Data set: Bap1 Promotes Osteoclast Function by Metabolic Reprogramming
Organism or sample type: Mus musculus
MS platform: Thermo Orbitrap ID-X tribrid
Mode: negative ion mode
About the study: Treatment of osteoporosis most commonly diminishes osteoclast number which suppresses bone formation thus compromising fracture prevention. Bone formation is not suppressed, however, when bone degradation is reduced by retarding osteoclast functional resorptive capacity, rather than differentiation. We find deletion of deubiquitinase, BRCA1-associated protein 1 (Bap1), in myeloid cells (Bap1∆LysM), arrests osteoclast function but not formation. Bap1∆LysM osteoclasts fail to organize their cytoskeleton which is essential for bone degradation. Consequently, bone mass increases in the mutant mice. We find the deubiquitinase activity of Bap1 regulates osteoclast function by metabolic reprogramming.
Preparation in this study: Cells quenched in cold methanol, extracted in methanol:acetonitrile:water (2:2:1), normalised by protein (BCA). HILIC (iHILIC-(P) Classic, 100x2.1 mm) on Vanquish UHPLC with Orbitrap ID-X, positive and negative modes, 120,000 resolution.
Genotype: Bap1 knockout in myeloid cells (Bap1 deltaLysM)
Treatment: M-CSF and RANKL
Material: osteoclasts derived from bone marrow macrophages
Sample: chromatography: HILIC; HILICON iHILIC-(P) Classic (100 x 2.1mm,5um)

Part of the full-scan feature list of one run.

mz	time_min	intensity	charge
184.061	5.20	1.4e3	-
212.909	5.20	1.2e3	-
264.934	5.23	3.5e4	-
158.046	5.23	2.6e4	1
634.074	5.23	2.0e4	1
85.029	5.23	1.2e4	-
746.068	5.23	6.9e3	-
746.055	5.23	5.7e3	-
317.032	5.23	4.0e3	-
164.038	5.23	3.5e3	-
492.894	5.23	3.2e3	-
288.049	5.23	2.7e3	-
301.050	5.23	2.1e3	-
133.040	5.23	1.8e3	-
163.061	5.23	1.5e3	-
316.532	5.26	2.7e4	-
634.064	5.26	9.1e3	1
342.912	5.26	8.6e3	-
346.055	5.26	5.0e3	-
241.012	5.26	3.9e3	-
187.061	5.26	1.6e3	-
238.108	5.26	1.6e3	-
172.063	5.26	1.3e3	-
159.030	5.29	1.2e4	-
279.234	5.29	3.9e3	-
141.020	5.29	3.2e3	-
368.077	5.29	2.9e3	-
321.060	5.29	1.8e3	-
133.052	5.29	1.7e3	-
386.917	5.29	1.6e3	-
213.150	5.29	1.3e3	-
160.949	5.29	1.3e3	-
188.962	5.32	3.4e4	-
112.051	5.32	2.6e4	-
266.940	5.32	2.0e4	-
342.911	5.32	1.6e4	-
96.977	5.32	1.4e4	-
351.069	5.32	8.8e3	-
283.944	5.32	4.3e3	-
174.956	5.32	3.9e3	-
